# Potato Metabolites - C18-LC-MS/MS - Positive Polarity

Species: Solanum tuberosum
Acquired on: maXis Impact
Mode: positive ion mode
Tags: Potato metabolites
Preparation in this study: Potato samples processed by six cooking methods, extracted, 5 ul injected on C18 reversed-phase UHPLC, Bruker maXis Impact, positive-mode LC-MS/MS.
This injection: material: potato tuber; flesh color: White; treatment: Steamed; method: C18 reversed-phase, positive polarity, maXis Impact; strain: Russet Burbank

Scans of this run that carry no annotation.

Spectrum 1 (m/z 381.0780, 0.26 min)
M/Z	norm. int.
94.9272	60
116.9019	64
129.0204	53
170.9803	54
190.9568	61
191.9460	71
195.9778	91
203.0529	310
208.9717	999
209.9722	66
210.9670	219
212.8475	228
214.8377	61
217.0502	103
222.9903	145
236.9501	56
247.9149	158
248.8948	146
249.9087	88
251.0320	132
296.0628	81
298.0582	53

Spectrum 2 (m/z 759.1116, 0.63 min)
M/Z	norm. int.
121.0643	284
138.0912	131
622.0286	999
623.0297	124

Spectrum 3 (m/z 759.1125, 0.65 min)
M/Z	norm. int.
121.0643	349
138.0905	150
622.0286	999
623.0328	143

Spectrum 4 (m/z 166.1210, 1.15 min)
M/Z	norm. int.
82.0674	76
84.0818	999
85.0846	109
86.0986	108
91.0546	399
94.0636	40
110.1020	66
112.0755	57
119.0481	181
127.1318	40
129.1002	85
136.0527	167
151.0749	76

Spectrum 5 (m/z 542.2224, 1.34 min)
M/Z	norm. int.
85.0461	86
97.0376	92
103.0527	59
104.0526	52
120.0806	999
121.0864	221
131.0497	107
131.9895	53
137.0617	88
147.0422	62
148.0744	52
149.0625	52
165.0737	59
166.0850	774
167.0893	198
177.0291	53
181.0858	115
231.0354	71
254.0474	60
274.0894	60
363.0580	52
478.0731	55

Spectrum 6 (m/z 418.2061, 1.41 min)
M/Z	norm. int.
103.0510	109
120.0807	999
121.0833	100
131.0471	111
146.9876	45
148.0477	47
149.0602	95
166.0857	671

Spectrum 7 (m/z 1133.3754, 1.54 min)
M/Z	norm. int.
152.0564	701
153.0578	61
284.0987	999
285.1002	112
567.1890	109
568.1929	41

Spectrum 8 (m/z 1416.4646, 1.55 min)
M/Z	norm. int.
152.0563	433
284.0972	999
285.1014	124
567.1895	288
568.1929	102

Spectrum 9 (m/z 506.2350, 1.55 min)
M/Z	norm. int.
107.0484	47
135.0267	62
136.0751	64
152.0564	982
153.0587	112
164.0720	42
166.0817	42
206.1175	739
207.1220	112
223.1437	999
224.1463	188
225.1568	41
284.1010	72

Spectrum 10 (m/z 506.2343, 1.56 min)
M/Z	norm. int.
136.0386	44
136.0736	71
136.1148	42
149.0608	40
152.0570	999
153.0599	105
164.0737	48
166.0923	48
206.1177	811
207.1199	145
223.1434	907
224.1460	182
237.1475	40

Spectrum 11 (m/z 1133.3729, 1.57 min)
M/Z	norm. int.
152.0560	788
176.8331	64
282.8486	44
284.0983	999
285.1021	157
286.1184	58
288.0556	41
306.0760	138
410.0609	50
487.1849	41
567.1906	111
568.1948	56
589.1633	60
632.1326	41
691.6405	50
692.0171	43
694.2890	42

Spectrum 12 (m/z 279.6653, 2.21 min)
M/Z	norm. int.
85.9654	109
92.0652	97
96.0762	82
102.0522	73
107.9667	101
112.0435	91
112.0919	73
115.9625	122
116.9602	88
133.0501	228
149.0254	89
150.0768	999
164.0329	91
190.0899	82
191.0875	80
192.0241	112
201.0464	77
206.0806	92
207.0402	83
209.0913	104
225.7782	73
232.0989	94

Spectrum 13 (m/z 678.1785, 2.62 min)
M/Z	norm. int.
97.0328	221
130.0511	307
138.0587	178
160.0039	250
163.0404	391
167.0153	196
177.0307	999
192.9945	337
203.0111	316
231.0444	239
236.0379	938
237.0459	189
238.0402	191
288.0645	178
321.0550	551
323.0404	207
339.0630	972
428.1008	212
531.1217	378
532.1280	209
585.1326	396
660.1636	193

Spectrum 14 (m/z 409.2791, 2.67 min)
M/Z	norm. int.
85.0883	59
98.0331	69
100.0759	158
101.0664	69
110.0948	49
112.1104	72
120.0795	68
123.0434	122
155.0280	64
160.0164	50
165.0562	99
171.1485	130
222.1122	999
222.1836	52
223.1139	202
260.2057	76
293.1853	253
294.1898	81
367.2581	64
391.2671	51
392.2545	65
409.2795	310

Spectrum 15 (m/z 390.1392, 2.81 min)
M/Z	norm. int.
87.0454	91
101.0824	90
114.0859	68
117.0592	111
131.0819	79
135.0420	230
137.0629	80
139.0379	99
140.0376	93
143.0394	82
149.0213	99
159.1082	114
163.0392	999
164.0431	86
165.0434	204
200.0217	79
201.1312	83
204.0603	85
210.9687	73
215.9701	88
240.0294	91
355.1058	74

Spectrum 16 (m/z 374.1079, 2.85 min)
M/Z	norm. int.
95.0156	91
101.0284	46
101.0723	53
106.0282	209
113.0252	104
113.0899	60
124.0393	716
125.0409	80
129.1029	81
141.0177	210
166.0944	53
168.0605	43
180.0665	139
183.1468	44
198.0742	999
199.0775	120
199.1255	42
223.1388	46
224.0337	42
239.1028	45
240.0964	54
339.9301	54

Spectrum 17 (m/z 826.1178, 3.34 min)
M/Z	norm. int.
188.0704	407
205.0970	185
622.0288	999
623.0300	157

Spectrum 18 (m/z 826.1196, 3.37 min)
M/Z	norm. int.
188.0703	409
189.0737	47
205.0968	180
622.0286	999
623.0302	147

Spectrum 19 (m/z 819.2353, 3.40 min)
M/Z	norm. int.
146.0597	62
188.0703	905
189.0715	155
205.0965	999
206.0988	162
409.1913	69

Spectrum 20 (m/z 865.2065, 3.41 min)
M/Z	norm. int.
136.0596	699
137.0586	42
152.0518	70
188.0679	167
205.0953	172
206.0981	54
216.0882	54
232.0774	49
308.0858	42
332.0707	999
333.0726	148
360.1427	46
492.0722	56
510.0698	141
636.3704	48
661.1234	115

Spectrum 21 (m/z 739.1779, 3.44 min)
M/Z	norm. int.
116.0646	168
162.0199	161
163.0387	221
179.0442	687
181.0386	194
189.0285	999
189.0726	171
200.0353	187
202.0427	180
233.0583	321
243.0459	152
274.0912	185
303.0602	309
308.0852	658
357.0675	314
432.0992	604
462.0904	275
610.1396	238
622.0128	175
664.1537	157
721.1902	161
739.1763	231

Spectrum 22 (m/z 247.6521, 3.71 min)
M/Z	norm. int.
89.0380	51
105.0340	62
117.0338	181
133.0276	52
135.0434	374
145.0272	255
163.0388	999
204.0975	47

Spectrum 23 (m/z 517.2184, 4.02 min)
M/Z	norm. int.
144.0807	999
145.0832	107
217.0972	672
218.1008	92
260.1070	61
261.0898	44

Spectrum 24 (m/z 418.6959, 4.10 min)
M/Z	norm. int.
86.0977	298
110.0735	231
112.0841	159
112.1108	224
123.0433	831
129.1014	487
129.1396	227
143.1141	228
155.1164	183
163.0368	564
171.1510	184
179.0186	204
186.1208	248
199.1765	175
222.1127	999
223.1158	166
266.1618	165
293.1857	369
350.7298	175
351.2330	183
359.2374	192
367.2625	196

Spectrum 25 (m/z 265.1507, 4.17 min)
M/Z	norm. int.
89.0394	45
117.0338	274
145.0288	911
146.0318	75
149.0597	166
177.0550	999
178.0581	96

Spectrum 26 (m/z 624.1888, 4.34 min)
M/Z	norm. int.
177.0531	95
475.9906	50
477.9857	76
540.0025	161
558.0138	57
622.0256	999

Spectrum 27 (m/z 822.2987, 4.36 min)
M/Z	norm. int.
125.0600	153
129.0992	104
136.0741	88
142.0845	332
143.0857	97
160.0955	845
163.0376	103
166.0963	69
177.0532	999
178.0575	160
187.1053	81
202.1022	100
222.1145	64
245.1015	70
321.0973	74
322.1459	274
323.1633	64
339.1046	229
508.2878	63
570.3162	73
641.3397	80
822.2949	157

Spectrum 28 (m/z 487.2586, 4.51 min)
M/Z	norm. int.
101.0699	102
110.0716	188
128.1060	108
129.1022	74
136.0750	346
143.0804	109
156.0767	459
173.1285	999
174.1315	97
191.0812	99
200.1026	248
201.1224	251
207.1116	74
226.1170	66
235.1062	99
243.1435	77
269.1615	145
271.1394	90
272.1587	70
292.1283	94
340.1970	72
363.1634	86

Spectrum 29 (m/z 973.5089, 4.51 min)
M/Z	norm. int.
156.0773	153
207.1311	33
269.1592	100
271.1385	33
340.1988	139
343.1972	32
363.1621	35
406.2045	32
434.2007	41
453.2439	58
471.2537	52
503.2613	84
591.2938	39
592.2974	42
616.3101	40
634.3154	63
687.3459	49
702.3572	49
705.3513	71
773.3883	38
818.4434	54
973.5089	999

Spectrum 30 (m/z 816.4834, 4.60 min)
M/Z	norm. int.
101.0745	86
129.0685	69
129.0998	78
147.1148	103
185.1623	68
199.1765	72
212.1022	87
230.1062	63
240.0979	135
260.1961	139
341.1451	473
359.1565	422
359.2642	194
360.1595	65
440.2151	549
441.2181	72
458.2260	447
459.2255	105
557.2945	194
558.2896	88
814.3741	78
816.4800	999

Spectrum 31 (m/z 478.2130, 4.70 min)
M/Z	norm. int.
101.0684	275
101.1084	222
115.0492	289
129.1015	999
130.0837	356
133.0581	287
136.0751	598
147.1106	373
157.0610	323
165.0524	339
171.1121	227
175.1195	249
207.0803	270
222.1115	696
223.0826	225
223.1144	237
244.0941	260
263.0656	366
293.1858	640
297.0700	232
402.2490	270
475.2233	225

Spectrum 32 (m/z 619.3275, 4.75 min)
M/Z	norm. int.
110.0722	186
136.0755	91
227.1105	94
262.1496	115
289.9450	166
331.9536	159
346.7171	152
351.9592	134
360.7108	120
393.9673	237
413.9789	229
415.9718	174
425.2128	111
446.7365	143
447.2383	90
455.9873	174
457.9838	102
475.9915	260
477.9882	464
489.2806	98
540.0045	999
558.0139	430

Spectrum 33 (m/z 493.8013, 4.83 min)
M/Z	norm. int.
84.0457	360
86.0990	360
102.0569	366
116.0751	349
117.1018	999
120.0823	641
129.1036	674
136.0783	508
137.0596	385
147.1151	532
183.1132	497
187.0725	600
194.0875	344
219.1532	352
228.1370	991
230.1142	333
244.0884	366
260.1956	341
270.1100	595
288.1227	759
373.2144	415
492.2822	437

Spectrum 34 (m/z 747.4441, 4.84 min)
M/Z	norm. int.
169.1330	161
197.1288	219
198.1272	57
199.1395	53
215.1410	54
230.1143	62
265.1544	78
269.1599	53
287.1718	120
296.1966	146
355.2023	65
382.2483	70
397.2519	68
455.2958	80
461.2776	146
462.2847	58
465.2823	65
481.3149	79
483.2967	111
554.3698	59
582.3598	174
747.4463	999

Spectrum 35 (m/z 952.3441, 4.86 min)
M/Z	norm. int.
129.0540	53
142.0874	56
145.0272	53
147.0438	304
160.0976	76
177.0547	999
178.0579	129
321.0970	56
339.1071	252
340.1100	59
468.1857	67
485.1638	265
486.1689	92
952.3466	68

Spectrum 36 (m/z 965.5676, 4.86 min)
M/Z	norm. int.
129.1033	40
169.1333	78
175.0687	28
177.0531	35
197.1306	72
226.1550	643
227.1561	95
297.1341	29
314.1351	49
328.2220	165
329.2245	47
395.1862	29
413.2003	63
422.2788	72
510.2842	35
553.3711	349
554.3739	108
749.4947	53
836.5261	36
947.5606	125
948.5646	92
965.5668	999

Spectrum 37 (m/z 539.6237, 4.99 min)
M/Z	norm. int.
84.0806	210
86.0999	189
110.0702	213
120.0795	521
129.1012	999
130.1073	139
136.0742	462
147.0744	149
155.0761	127
156.0772	288
169.1318	182
173.1264	152
183.1487	158
187.1069	129
207.1096	190
219.1006	380
222.1134	128
235.1081	156
237.1258	152
276.1728	150
359.2332	120
472.3293	163

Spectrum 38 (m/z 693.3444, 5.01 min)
M/Z	norm. int.
163.0377	96
220.0953	155
221.1267	39
222.1116	744
223.1141	80
291.1676	50
293.1841	790
294.1870	122
513.3021	46
531.3132	278
532.3159	93
693.3441	999

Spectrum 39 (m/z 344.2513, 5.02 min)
M/Z	norm. int.
86.0662	77
86.0963	391
89.0372	90
117.0334	213
122.0783	65
123.0422	490
132.0978	90
135.0428	305
135.0728	75
136.0744	100
145.0260	241
146.0303	65
147.0530	70
163.0377	739
164.0424	78
165.0528	195
185.1647	373
213.1575	143
222.1101	999
223.1056	68
231.1723	111
293.1875	200

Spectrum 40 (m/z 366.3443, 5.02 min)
M/Z	norm. int.
87.0997	49
100.1119	999
120.0794	83
126.1259	98
127.1346	42
128.1045	47
129.1015	75
173.1275	119
188.1430	42
276.2249	49
366.3447	329

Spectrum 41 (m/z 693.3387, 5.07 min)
M/Z	norm. int.
123.0422	34
129.0987	40
163.0358	68
220.0928	98
221.1248	37
222.1083	664
223.1106	101
291.1660	84
292.1691	30
293.1814	420
294.1830	99
458.2264	29
511.2835	33
529.2937	75
530.2998	34
531.3064	165
532.3083	77
691.3267	98
693.3377	999

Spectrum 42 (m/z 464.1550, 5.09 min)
M/Z	norm. int.
103.0540	102
120.0803	50
131.0480	999
132.0511	111
163.0741	258
177.0513	43

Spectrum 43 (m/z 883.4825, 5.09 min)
M/Z	norm. int.
102.0566	52
129.0998	78
147.1159	66
187.0714	93
187.1474	49
189.0864	49
244.0915	56
260.1969	73
271.0573	215
283.0988	89
284.0890	49
301.1096	131
373.2782	68
397.1750	102
487.3274	49
511.2106	201
512.2094	102
624.2963	302
625.2935	65
725.2138	61
866.4705	52
883.4851	999

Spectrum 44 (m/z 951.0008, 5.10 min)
M/Z	norm. int.
142.0885	63
145.0260	65
147.0423	248
177.0536	999
178.0589	179
268.1250	69
286.1381	135
301.0705	129
302.0738	83
331.0792	186
339.1040	246
340.1067	74
452.2058	206
470.2209	159
484.2422	77
485.1588	228
486.1718	109
583.3029	94
786.2367	76
947.5017	69
949.4990	74
950.9979	182

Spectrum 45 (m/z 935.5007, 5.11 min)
M/Z	norm. int.
136.0772	106
145.0945	92
197.0919	296
215.1041	236
268.1289	431
286.1391	765
287.1435	268
357.1770	631
440.2153	544
441.2165	130
442.2144	117
458.2240	527
459.2280	154
488.2787	97
553.2985	286
554.3017	121
601.3674	95
606.8298	108
650.3514	143
658.3428	179
865.4846	97
935.4993	999

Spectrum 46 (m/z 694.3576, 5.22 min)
M/Z	norm. int.
123.0436	43
165.0538	44
222.1127	843
223.1155	110
293.1852	249
294.1889	42
457.7305	59
458.2324	55
493.2660	91
493.7695	68
531.3173	34
612.3320	38
694.3568	999

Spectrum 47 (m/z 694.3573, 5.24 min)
M/Z	norm. int.
123.0437	41
165.0541	51
221.1289	45
222.1127	999
223.1155	128
293.1865	266
294.1882	58
457.7295	52
493.2675	73
493.7690	49
531.3158	46
694.3566	848

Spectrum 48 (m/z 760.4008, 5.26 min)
M/Z	norm. int.
136.0746	653
169.1355	134
183.1122	147
197.1280	165
201.1233	999
202.1230	241
229.1203	167
346.7136	153
350.2149	124
446.7343	720
447.2369	339
447.7324	130
448.2238	191
449.2376	364
489.2796	172
489.7788	153
503.2784	169
610.3403	123
622.0230	139
679.4112	141
754.0582	156
760.3973	230

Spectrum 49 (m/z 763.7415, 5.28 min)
M/Z	norm. int.
84.0831	168
129.1014	209
136.0756	352
201.1199	187
213.1621	165
217.0802	169
270.1387	150
310.1766	135
346.7125	244
446.7323	999
447.2334	435
470.2800	178
489.2771	165
489.7816	297
503.2763	476
503.7840	177
560.3191	157
583.3618	134
601.3303	148
610.3459	165
622.0264	194
763.7326	139

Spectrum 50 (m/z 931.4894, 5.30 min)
M/Z	norm. int.
120.0810	168
129.0989	120
212.1030	110
217.1335	138
219.1311	193
245.1276	205
268.1305	76
299.1356	191
398.1988	87
415.1910	130
485.2328	98
616.3298	525
617.3357	83
763.3841	84
808.4238	72
813.4181	100
813.9153	88
821.9176	170
822.9274	82
922.4717	85
928.9760	97
931.4897	999

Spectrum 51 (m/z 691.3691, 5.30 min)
M/Z	norm. int.
123.0437	80
163.0388	76
165.0549	96
173.1276	212
183.1140	101
185.0929	92
201.1227	254
220.0956	74
222.1122	999
223.1145	118
233.0953	348
261.0888	249
293.1858	332
314.1514	78
360.1568	113
425.1847	158
426.1849	82
443.1935	133
461.2020	74
493.2645	124
531.3159	72
542.2654	83

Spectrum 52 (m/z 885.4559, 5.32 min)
M/Z	norm. int.
129.1006	275
183.1477	285
185.0895	130
186.1201	270
211.1421	140
298.1745	147
300.1151	259
371.1517	207
413.2009	136
425.2336	165
454.1878	207
472.1996	194
484.2369	130
561.2807	135
585.2835	216
762.3958	188
762.8946	228
829.4183	155
876.4398	130
882.4760	410
883.4769	365
885.4537	999

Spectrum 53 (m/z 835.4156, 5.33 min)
M/Z	norm. int.
86.0949	181
120.0789	664
129.1001	218
159.0880	181
165.1002	249
173.1268	999
174.1287	180
200.1001	314
201.1220	784
243.1311	374
249.1181	370
276.1304	481
277.1172	414
288.1976	372
347.1693	253
372.1861	182
519.2394	190
547.2911	183
734.8512	259
735.3552	180
763.8641	240
835.4150	393

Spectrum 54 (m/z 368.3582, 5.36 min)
M/Z	norm. int.
84.0800	48
100.1114	999
101.1142	53
126.1260	109
278.2422	113
323.3002	92
368.3586	665

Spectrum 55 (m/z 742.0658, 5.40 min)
M/Z	norm. int.
129.1021	79
169.1325	92
183.1480	73
186.1233	46
197.1275	80
203.0652	76
211.1424	57
237.1340	62
254.1589	65
274.1017	58
300.1180	151
371.1534	99
425.2368	89
454.1909	81
472.2008	86
472.2852	999
473.2875	295
585.2834	52
704.0378	74
704.3702	82
704.7026	64
742.0636	214

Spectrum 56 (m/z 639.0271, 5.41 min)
M/Z	norm. int.
84.0817	55
86.0971	59
120.0796	68
123.0435	96
129.1014	222
136.0749	54
147.0753	80
157.1317	86
185.1257	200
185.1627	51
222.1116	999
223.1140	108
236.1259	116
293.1842	642
294.1874	141
298.2090	87
456.2476	632
457.2425	270
458.2416	71
474.2554	584
475.2603	167
476.2650	55

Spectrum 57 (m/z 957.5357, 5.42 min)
M/Z	norm. int.
129.1026	517
147.1111	290
187.1436	248
197.0902	386
260.1972	354
268.1268	735
286.1371	997
369.1747	629
387.1865	416
452.2080	842
470.2209	378
471.2294	296
488.2328	258
583.3083	429
584.3120	290
616.3291	269
658.3603	285
671.3442	317
729.4811	282
765.4329	266
811.4511	266
957.5408	999

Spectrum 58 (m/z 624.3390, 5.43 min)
M/Z	norm. int.
86.0967	45
120.0806	155
129.1014	113
166.0857	335
183.1488	48
185.1641	174
187.1073	106
207.1111	106
213.1572	77
226.1188	45
235.1066	45
253.1174	316
254.1194	56
326.1711	154
341.1458	48
358.1720	66
440.2121	53
448.2470	82
540.0043	129
558.0151	50
570.3224	139
622.0280	999

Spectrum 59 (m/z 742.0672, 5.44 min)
M/Z	norm. int.
129.1014	135
169.1316	97
183.1472	149
185.0913	109
186.1239	88
197.1260	140
211.1446	112
227.0968	84
254.1616	82
274.1050	90
287.1768	70
300.1178	163
371.1554	170
413.1969	77
425.2387	97
454.1888	107
472.2012	98
472.2862	999
473.2888	261
585.2806	71
704.7059	69
742.0682	111

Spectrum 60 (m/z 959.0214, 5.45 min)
M/Z	norm. int.
120.0796	287
145.0485	163
155.0830	155
197.0902	209
215.0995	235
216.1023	209
240.1322	161
268.1279	274
269.1385	165
286.1404	337
298.2106	168
378.2137	148
385.2043	191
452.2125	224
470.2271	313
489.2738	183
584.3278	191
710.3875	148
856.1271	174
956.5192	159
957.1429	174
959.0217	999

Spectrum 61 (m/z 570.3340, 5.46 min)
M/Z	norm. int.
84.0824	155
86.0964	229
129.1012	731
132.1000	303
142.0840	140
183.1477	357
185.1630	999
186.1665	129
187.1055	667
213.1584	183
215.1012	201
231.1680	315
240.1317	249
326.1689	719
327.1682	255
354.1741	146
355.1587	194
372.1837	390
383.7403	156
440.2113	147
470.2951	201
556.3383	133

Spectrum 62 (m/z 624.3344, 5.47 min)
M/Z	norm. int.
393.9660	46
477.9882	54
540.0011	164
558.0120	56
622.0247	999

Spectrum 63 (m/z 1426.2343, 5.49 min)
M/Z	norm. int.
138.0567	230
160.0952	147
168.0653	163
204.0836	396
209.1002	161
226.1523	367
324.1272	143
377.1502	644
378.1515	167
448.1854	304
563.2170	787
564.2157	263
660.2645	143
1049.4556	218
1050.4713	222
1383.8662	167
1384.2081	169
1384.6407	155
1392.1438	149
1420.2534	206
1420.6566	161
1426.2284	999
